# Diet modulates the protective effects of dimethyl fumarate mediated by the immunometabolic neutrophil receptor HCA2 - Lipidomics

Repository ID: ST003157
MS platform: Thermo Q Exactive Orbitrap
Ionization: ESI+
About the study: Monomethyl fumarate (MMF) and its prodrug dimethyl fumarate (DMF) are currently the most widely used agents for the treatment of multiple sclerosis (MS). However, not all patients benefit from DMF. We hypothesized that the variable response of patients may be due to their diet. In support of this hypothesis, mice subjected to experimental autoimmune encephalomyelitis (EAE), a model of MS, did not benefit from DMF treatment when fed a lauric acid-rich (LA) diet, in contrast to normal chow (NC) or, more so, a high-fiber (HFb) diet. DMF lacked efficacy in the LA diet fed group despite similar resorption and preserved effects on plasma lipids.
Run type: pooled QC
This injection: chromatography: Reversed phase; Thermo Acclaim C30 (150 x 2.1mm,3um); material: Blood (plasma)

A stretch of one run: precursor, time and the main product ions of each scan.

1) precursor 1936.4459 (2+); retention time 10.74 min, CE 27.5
294.6848 16
599.5036 30
649.5175 23
683.0827 24
723.5018 37
782.5735 100
783.5719 34
2869.3108 33

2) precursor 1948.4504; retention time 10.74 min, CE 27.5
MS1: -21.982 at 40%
137.4880 12
141.6021 14
146.9814 60
184.0742 100
198.0885 25
204.6642 16
226.1789 17
539.5751 19
577.5297 24
599.5034 81
600.5056 23
613.6075 26
628.2732 23
649.5214 37
716.2084 25
723.5052 39
782.5741 68
783.5813 22
1393.6505 27

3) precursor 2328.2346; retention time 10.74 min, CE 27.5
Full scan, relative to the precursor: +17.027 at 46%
169.6665 18
184.0741 100
193.5787 19
219.9978 17
234.0685 20
462.0974 22
577.5227 38
599.5034 56
723.4960 46
782.5743 57
1967.8054 33

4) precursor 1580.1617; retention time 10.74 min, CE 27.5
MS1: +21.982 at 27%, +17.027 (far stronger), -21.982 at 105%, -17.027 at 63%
146.9817 6
177.5189 3
184.0739 100
185.0775 3
198.6163 2
215.8206 2
240.9440 4
270.8630 3
365.6970 3
440.9352 4
514.8279 3
599.5043 4
649.5237 6
667.4492 4
737.5740 4
748.1301 4
1412.8951 5

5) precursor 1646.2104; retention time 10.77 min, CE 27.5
125.0002 3
184.0739 100
198.0896 2

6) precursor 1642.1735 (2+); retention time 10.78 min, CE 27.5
341.3050 4
627.5362 7
649.5187 100
773.5117 59
832.5854 65

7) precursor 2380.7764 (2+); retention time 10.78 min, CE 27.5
599.5056 11
625.5248 7
649.5232 18
650.5203 9
723.4965 12
760.5896 48
761.5978 9
773.5077 11
782.5676 25
783.5746 14
808.5930 10
809.5921 12
810.6005 100
811.6101 22
832.5873 26
833.5886 24
834.5935 9
1570.1841 23
1571.1888 11
1620.1833 13
1997.5256 8
2045.1078 7

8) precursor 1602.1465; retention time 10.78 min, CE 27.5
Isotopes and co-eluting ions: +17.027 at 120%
124.9998 3
184.0739 100
185.0769 2
810.6055 4

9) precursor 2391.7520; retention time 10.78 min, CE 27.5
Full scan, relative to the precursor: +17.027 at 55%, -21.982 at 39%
182.8099 3
184.0739 100
198.0893 11
280.2604 3
285.3205 3
577.5206 6
599.5026 12
600.5094 6
625.5208 6
628.5297 4
649.5192 35
650.5305 17
723.4961 13
773.5140 24
774.5093 6
782.5732 16
783.5742 6
808.5818 7
810.6121 6
832.5823 22
833.5936 7
1475.0310 4

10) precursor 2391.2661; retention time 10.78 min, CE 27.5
184.0738 100
198.0894 11
269.7098 5
400.9374 5
599.4998 21
600.5073 7
625.5214 8
649.5198 55
650.5252 20
723.4962 16
749.5153 8
773.5151 30
782.5728 21
808.5853 10
810.6153 7
832.5859 30
833.5884 17
1038.5417 7
1170.6067 7
1474.4509 7
1812.3921 6
2303.1550 8

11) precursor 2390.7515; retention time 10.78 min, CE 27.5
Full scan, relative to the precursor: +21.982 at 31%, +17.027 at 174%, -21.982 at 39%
184.0738 100
185.0775 4
194.0039 4
198.0896 10
284.0193 4
313.4222 6
599.5092 12
625.5217 7
649.5169 40
650.5240 12
723.5031 11
773.5161 16
782.5723 14
832.5911 16
833.6052 6

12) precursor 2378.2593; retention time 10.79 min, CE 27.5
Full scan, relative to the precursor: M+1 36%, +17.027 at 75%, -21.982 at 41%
184.0739 100
198.0892 14
241.0345 13
241.3364 10
284.6050 10
507.1971 16
571.1792 13
587.2153 15
599.4990 25
633.9803 16
646.7015 14
649.5226 47
773.5214 26
782.5639 27
832.5876 29
863.3967 13

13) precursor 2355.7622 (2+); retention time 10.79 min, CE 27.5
585.5579 51
760.5896 93
810.6069 100
901.6418 53
1011.1378 51
1731.1954 56
3148.6033 66

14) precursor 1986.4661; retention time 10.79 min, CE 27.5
146.9817 18
167.5397 4
184.0739 100
198.0892 5
320.6342 5
331.1469 5
492.6996 6
599.5049 18
623.4200 7
642.0140 8
649.5175 34
650.5186 9
723.4952 11
758.9947 6
773.5159 17
782.5805 11
832.5894 17
833.5797 6

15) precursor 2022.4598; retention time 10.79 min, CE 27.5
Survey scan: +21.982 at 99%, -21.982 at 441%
146.9820 23
146.9910 3
154.8266 2
164.6865 2
184.0741 34
198.0892 10
203.7089 3
207.0301 3
227.8033 3
238.1644 3
268.7819 4
341.3076 5
599.5056 13
627.5396 8
649.5182 100
650.5211 17
723.4995 7
773.5134 38
774.5123 8
782.5751 13
832.5862 39
833.5894 7

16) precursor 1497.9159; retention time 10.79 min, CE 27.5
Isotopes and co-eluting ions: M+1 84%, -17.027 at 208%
126.0555 31
138.0559 14
144.0665 12
168.0645 10
184.0742 15
186.0766 43
204.0875 100
262.2546 13
264.2686 44
282.2848 10
290.0873 15
314.3351 8
509.2039 11
614.2363 13

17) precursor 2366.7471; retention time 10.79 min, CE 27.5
168.6044 13
184.0741 100
337.3775 17
482.5808 22
611.4976 23
672.0975 24
772.7514 20

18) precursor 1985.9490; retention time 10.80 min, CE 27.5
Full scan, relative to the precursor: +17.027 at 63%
137.3846 7
146.9813 21
184.0739 100
294.0256 10
428.4276 11
492.3426 13
607.2725 12
649.5239 46
723.4993 13
768.1843 13
782.5827 19
945.5554 15
1469.5753 14

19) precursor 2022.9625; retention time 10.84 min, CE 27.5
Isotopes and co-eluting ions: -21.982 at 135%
146.9823 27
184.0738 32
198.0895 9
227.6317 3
296.9231 3
341.3065 6
401.7450 4
473.4146 3
489.2371 4
577.5199 7
599.5035 12
627.5354 9
649.5179 100
650.5201 32
651.5367 4
723.4989 7
773.5139 43
774.5183 13
782.5674 11
832.5871 41
833.5900 12
1667.7290 4

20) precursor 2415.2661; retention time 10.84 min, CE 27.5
184.0739 100
184.9033 3
185.0776 3
198.0899 8
201.2102 3
215.3365 3
343.7156 3
476.0565 3
649.5181 28
650.5239 5
773.5145 17
810.6036 8
832.5869 14
1027.3190 4
2013.7054 4

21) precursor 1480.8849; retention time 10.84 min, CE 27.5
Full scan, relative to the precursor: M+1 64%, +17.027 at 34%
119.0011 8
126.0553 28
138.0553 19
144.0653 19
168.0656 8
186.0765 60
204.0873 100
220.0104 9
262.2534 22
264.2686 44
290.0850 13
365.7773 9
370.3910 9
618.6752 9
628.6025 22
679.7508 9
743.5264 10
972.9139 11
1082.1628 10
1305.2635 9

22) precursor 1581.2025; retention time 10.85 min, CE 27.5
120.1906 2
125.0000 3
146.9822 2
184.0739 100
185.0778 5
195.0407 2
225.6764 2
233.8055 3
327.0986 3
446.9937 4

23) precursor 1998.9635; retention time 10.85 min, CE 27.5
146.9821 21
164.3665 7
179.6586 7
184.0740 100
194.0491 8
203.9325 7
342.8999 8
403.8003 9
599.5037 13
649.5200 48
650.5251 29
689.0406 10
722.8049 11
723.4926 17
773.5108 26
774.5247 10
779.4095 13
832.5851 12
833.5960 16
952.0932 11
980.2555 12
1295.3890 12

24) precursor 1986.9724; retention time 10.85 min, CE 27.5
137.7086 6
146.2357 6
146.9806 5
184.0737 100
250.2801 8
394.0246 8
649.5206 14
832.5885 12
1275.9175 11

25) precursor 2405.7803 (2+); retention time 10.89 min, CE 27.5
507.2202 12
599.5009 14
649.5170 52
650.5255 32
651.5230 12
694.9662 9
723.4921 11
749.5217 14
773.5134 32
774.5119 25
782.5632 18
783.5706 21
808.5924 11
810.6029 100
811.6069 30
832.5806 67
833.5927 38
1570.1721 12
1620.2006 20
1757.0767 11
1830.2246 10
4324.9263 13

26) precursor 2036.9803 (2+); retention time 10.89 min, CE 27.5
341.3068 3
489.2408 3
625.5170 7
627.5348 7
649.5188 100
650.5213 39
651.5260 5
749.5093 5
773.5112 64
774.5153 26
775.5187 3
808.5845 9
809.5894 5
810.6032 28
811.6088 7
824.6204 6
832.5856 93
833.5891 42
834.5894 7
1620.1727 4
1642.1749 6
1643.2091 5

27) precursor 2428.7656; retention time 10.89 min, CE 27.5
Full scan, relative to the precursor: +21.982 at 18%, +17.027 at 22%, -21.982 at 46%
184.0738 35
198.0897 12
341.3065 7
489.2421 3
577.5244 4
599.5041 10
600.5094 4
625.5182 4
627.5349 8
649.5186 100
650.5223 38
651.5280 7
723.4942 6
749.5134 3
773.5106 49
774.5151 20
775.5248 4
782.5717 9
808.5929 4
832.5850 52
833.5872 20
834.5974 5

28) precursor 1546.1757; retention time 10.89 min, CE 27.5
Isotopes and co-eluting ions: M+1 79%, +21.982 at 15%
124.9999 2
184.0739 100

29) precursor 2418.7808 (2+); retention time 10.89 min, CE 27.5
599.5015 9
627.5375 9
649.5184 71
650.5239 45
651.5280 12
773.5123 52
774.5114 35
775.5191 11
782.5683 11
786.6047 15
808.5833 11
809.5897 13
810.6028 68
811.6101 21
812.6221 10
825.6156 10
832.5847 100
833.5897 58
834.5923 18
835.6033 10
1620.1913 18
1642.1818 9

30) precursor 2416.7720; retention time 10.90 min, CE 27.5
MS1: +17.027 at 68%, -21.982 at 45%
184.0739 100
198.0898 15
341.3043 6
381.2989 3
518.8948 3
599.5018 11
625.5201 10
627.5327 6
649.5188 88
650.5206 30
651.5263 4
723.4995 5
749.5197 5
773.5081 36
774.5176 16
782.5698 9
808.5884 8
810.6061 7
832.5820 44
833.5900 13
1250.4305 4
1250.7107 4

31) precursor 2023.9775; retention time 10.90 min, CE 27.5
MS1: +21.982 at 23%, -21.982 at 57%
146.9821 27
184.0739 39
198.0896 11
341.3065 6
489.2412 4
577.5209 4
599.5033 12
625.5238 6
627.5394 7
628.5451 4
649.5184 100
650.5215 40
651.5255 8
723.4969 9
773.5112 39
774.5099 18
775.5250 6
782.5728 8
783.5729 5
832.5856 34
833.5918 19
834.5969 6

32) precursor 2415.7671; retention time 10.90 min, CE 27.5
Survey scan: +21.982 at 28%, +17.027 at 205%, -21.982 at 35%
184.0737 100
198.0891 13
599.5054 8
625.5172 12
627.5435 8
649.5192 79
650.5182 33
723.4956 8
749.5095 6
760.5901 6
773.5102 43
774.5247 10
782.5793 6
808.5808 10
810.6011 8
832.5862 49
833.5895 16
918.4159 6
1090.2456 6
1101.3978 5
2036.2748 6
2041.5059 6

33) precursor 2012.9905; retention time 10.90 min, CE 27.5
146.9823 8
184.0739 100
185.0767 4
198.0894 6
599.5027 3
649.5192 22
650.5217 11
651.5271 2
773.5123 11
774.5135 7
810.5980 5
832.5856 11
833.5862 6

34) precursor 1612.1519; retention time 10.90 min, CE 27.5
125.0003 4
146.9822 2
184.0739 100
185.0774 6
198.0878 2
299.7756 2
793.3301 3

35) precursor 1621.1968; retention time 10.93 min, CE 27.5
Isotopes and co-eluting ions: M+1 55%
125.0003 3
184.0740 100
185.0774 4
810.6046 2

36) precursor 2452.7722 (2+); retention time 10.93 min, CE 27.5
341.3040 3
489.2385 3
627.5348 7
649.5188 100
650.5218 21
651.5240 3
773.5113 63
774.5163 14
775.5194 2
824.6210 4
832.5851 95
833.5884 24
1642.1755 7
1643.1714 4

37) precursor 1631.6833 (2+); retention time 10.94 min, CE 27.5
341.3054 4
506.3630 4
526.3320 10
625.5208 5
627.5355 10
649.5187 100
650.5208 32
651.5279 4
749.5134 4
773.5114 57
774.5142 18
775.5215 3
808.5882 6
809.5880 3
810.6007 26
811.6113 8
824.6139 3
832.5852 72
833.5870 29
834.5998 3
1620.1813 3
1631.6968 3

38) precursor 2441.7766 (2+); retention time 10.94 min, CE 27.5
341.3059 3
603.5399 3
625.5177 10
627.5371 8
649.5187 86
650.5223 35
651.5231 5
749.5086 8
750.5123 3
773.5119 61
774.5142 24
775.5220 5
808.5847 16
809.5894 6
810.6046 13
811.6104 4
824.6192 5
832.5854 100
833.5872 44
834.5894 9
1642.1689 8
1643.1921 7

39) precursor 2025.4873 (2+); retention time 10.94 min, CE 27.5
625.5184 12
626.5253 7
627.5363 10
649.5195 91
650.5214 52
651.5278 18
749.5157 9
773.5112 58
774.5167 31
775.5218 12
782.5717 11
808.5837 20
809.5911 13
810.6027 100
811.6071 25
832.5856 79
833.5886 51
834.5917 22
835.5977 9
1620.1870 16
1621.1779 7
1643.1705 9

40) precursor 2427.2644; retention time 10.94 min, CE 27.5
170.3637 3
184.0742 43
196.2040 3
198.0888 8
341.3063 6
507.3850 3
509.8260 4
599.5054 8
627.5382 8
649.5193 100
650.5249 19
773.5134 42
774.5168 12
782.5689 8
832.5834 52
833.5862 17
835.6145 5
1601.0120 5
1808.5820 5
2296.7083 5
2369.9333 5

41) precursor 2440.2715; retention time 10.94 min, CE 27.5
184.0737 58
198.0895 14
225.7962 2
341.3067 7
370.0688 4
430.1239 3
625.5176 10
627.5388 9
649.5189 100
650.5214 24
651.5271 5
681.6146 4
749.5138 6
773.5127 49
774.5150 13
808.5887 6
832.5844 49
833.5878 8
1291.0321 4
1740.3677 4

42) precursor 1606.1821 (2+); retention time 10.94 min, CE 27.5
402.4567 12
453.6548 13
471.2251 12
526.3327 23
599.5054 29
629.4604 15
649.5192 100
650.5226 39
723.4880 25
773.5130 72
782.5743 24
810.6081 43
832.5878 71
833.5845 23
1481.9177 17

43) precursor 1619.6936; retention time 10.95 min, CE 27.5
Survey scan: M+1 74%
146.9820 2
184.0739 100
198.0899 2
649.5251 3
810.6025 4

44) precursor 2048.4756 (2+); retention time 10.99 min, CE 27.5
341.3078 4
489.2423 3
627.5366 8
628.5410 3
649.5189 100
650.5225 35
651.5278 5
773.5120 65
774.5156 26
775.5277 6
824.6160 3
832.5855 90
833.5882 35
834.5873 7
1642.1960 4
1643.1885 4
1644.1782 2

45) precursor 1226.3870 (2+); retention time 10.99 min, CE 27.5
184.0737 26
507.2357 4
603.5364 8
604.5405 4
625.5189 41
626.5241 16
627.5353 11
628.5472 6
649.5183 100
650.5213 61
651.5280 12
749.5115 19
750.5154 11
773.5112 45
774.5162 27
775.5249 8
808.5856 20
809.5842 16
810.6054 4
832.5836 49
833.5874 27
834.5957 8

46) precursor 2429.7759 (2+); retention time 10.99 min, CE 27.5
625.5162 28
626.5228 9
627.5372 8
649.5189 100
650.5223 47
651.5275 11
749.5128 27
750.5178 11
773.5122 67
774.5139 38
775.5248 8
782.5682 8
808.5881 43
809.5892 17
810.5997 10
824.6229 7
832.5850 99
833.5879 49
834.5961 15
1334.3593 4
1643.1779 5
2799.8584 5

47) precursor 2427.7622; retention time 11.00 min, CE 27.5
184.0740 36
198.0893 14
261.9195 6
285.5457 6
299.4535 6
356.5968 5
524.1947 7
603.5366 10
625.5218 26
627.5392 8
649.5179 100
650.5204 18
669.4868 7
749.5158 8
773.5145 45
774.5144 13
808.5887 18
832.5881 42
833.6010 12

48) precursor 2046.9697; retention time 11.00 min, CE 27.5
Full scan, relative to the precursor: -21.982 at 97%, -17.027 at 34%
146.9816 33
157.9654 6
170.8139 6
171.1411 5
184.0737 30
198.0893 11
625.5205 28
626.5199 16
649.5203 100
650.5247 32
686.4133 9
749.5171 21
773.5099 36
774.5164 18
808.5841 19
811.2651 11
832.5781 38
1052.9951 10
1103.6820 10
1282.2482 11
1352.1047 10
1436.9937 12

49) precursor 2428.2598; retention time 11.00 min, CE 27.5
179.8123 3
184.0736 21
198.0896 13
371.5026 4
614.1903 5
625.5206 31
627.5385 6
649.5192 100
650.5294 19
749.5148 12
773.5139 48
774.5095 11
808.5854 21
832.5846 47
833.5945 14
1294.0645 5
2163.0586 6

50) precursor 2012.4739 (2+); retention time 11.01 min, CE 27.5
603.5361 19
604.5393 5
625.5186 78
626.5223 28
627.5343 10
649.5182 89
650.5226 37
651.5298 11
723.4970 6
749.5121 60
750.5139 25
773.5104 55
774.5172 25
775.5250 9
782.5726 10
808.5845 100
809.5878 50
810.6083 12
832.5847 86
833.5899 40
834.5977 14
1618.1941 8

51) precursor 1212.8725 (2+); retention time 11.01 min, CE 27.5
184.5415 4
189.4192 4
198.0896 5
291.9832 4
495.8138 5
506.3602 6
603.5362 22
625.5164 100
649.5182 81
650.5178 11
749.5121 63
773.5082 46
774.5121 7
808.5847 79
809.5953 10
832.5912 35
833.5920 10
1124.0879 7
1137.0763 7
1247.0215 6
1965.1479 8

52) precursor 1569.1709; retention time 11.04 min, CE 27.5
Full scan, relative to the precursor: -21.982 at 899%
120.4139 2
130.1875 3
139.7406 3
146.9817 9
147.0693 3
162.4579 3
167.8441 3
184.0739 100
185.0768 4
185.8255 3
196.2355 4
202.9316 4
227.8209 3
270.2645 4
494.5290 5
507.1126 7
507.1971 5
537.8196 5
634.4418 5
820.3082 6
838.6105 6
838.7857 6

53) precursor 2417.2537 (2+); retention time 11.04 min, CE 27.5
423.6501 16
526.7200 15
625.5162 69
649.5206 63
690.3943 21
749.5106 61
750.5170 37
773.5117 47
808.5873 100
809.5903 44
832.5818 75
833.5905 24
1595.1552 27
2253.3174 28
3540.5205 26

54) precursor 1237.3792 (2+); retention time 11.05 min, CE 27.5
187.4222 55
261.1268 82
339.9524 100
439.0961 79
564.2104 90
1336.2234 97

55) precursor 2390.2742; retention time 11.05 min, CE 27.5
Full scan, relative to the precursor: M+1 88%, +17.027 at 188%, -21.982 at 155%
184.0739 100
184.4230 6
198.0890 26
204.7382 7
211.4430 6
249.4989 7
404.8721 8
502.3298 15
506.3633 16
603.5385 26
615.6794 8
625.5203 51
626.5238 26
627.5366 9
749.5139 37
808.5875 37
809.5887 19
2058.9309 11
2083.5986 12
2382.0276 12

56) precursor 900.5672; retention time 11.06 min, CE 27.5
91.9480 73
91.9540 100
105.0859 32
435.1994 37
501.4192 36
815.8052 46
890.0142 40

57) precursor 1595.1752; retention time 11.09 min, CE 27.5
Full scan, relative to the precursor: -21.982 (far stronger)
146.9822 70
184.0738 69
198.0897 10
465.2399 5
603.5374 27
604.5404 17
625.5181 100
626.5220 51
749.5118 48
750.5142 29
808.5851 44
809.5883 33

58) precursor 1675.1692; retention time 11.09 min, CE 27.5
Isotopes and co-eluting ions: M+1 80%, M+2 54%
125.0003 3
184.0739 100
786.6036 3

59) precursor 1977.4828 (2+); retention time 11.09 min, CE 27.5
502.3339 5
506.3617 2
603.5374 13
604.5397 5
625.5181 60
626.5215 26
627.5244 4
749.5111 55
750.5139 23
751.5181 5
786.6025 62
787.6060 22
788.6110 4
800.6216 7
808.5847 100
809.5881 44
810.5966 13
1572.1901 10
1573.2012 8
1594.1902 6
1595.1969 9
1596.2019 5

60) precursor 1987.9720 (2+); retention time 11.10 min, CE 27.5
603.5349 15
604.5423 4
625.5186 65
626.5231 18
749.5112 59
750.5140 18
786.6060 3
800.6206 5
808.5850 100
809.5883 31
810.5970 4
1594.1708 7
1595.1749 4

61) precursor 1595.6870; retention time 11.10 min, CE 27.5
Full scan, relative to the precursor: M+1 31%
125.0000 3
146.9821 24
184.0739 100
198.0898 4
603.5380 9
604.5414 6
625.5177 30
626.5210 23
749.5113 15
750.5156 12
786.6108 2
808.5847 12
809.5880 12
810.6022 3

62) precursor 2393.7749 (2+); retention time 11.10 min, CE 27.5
603.5377 12
625.5176 64
626.5209 19
627.5316 6
649.5189 11
650.5246 5
651.5291 4
749.5126 53
750.5180 21
751.5147 4
773.5115 11
774.5164 5
786.6072 5
808.5842 100
809.5894 43
810.5942 7
832.5902 14
833.6007 6
834.5931 5
1594.1871 6
1595.1661 4
1597.1697 4

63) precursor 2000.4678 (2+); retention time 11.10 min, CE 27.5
291.2494 5
543.2565 6
593.4758 5
603.5388 12
625.5181 74
626.5220 21
649.5186 19
749.5109 53
750.5198 24
751.5137 6
773.5093 8
808.5859 100
809.5859 45
832.5872 12
834.5970 8
1594.2374 8
3100.5530 9
3873.5398 9
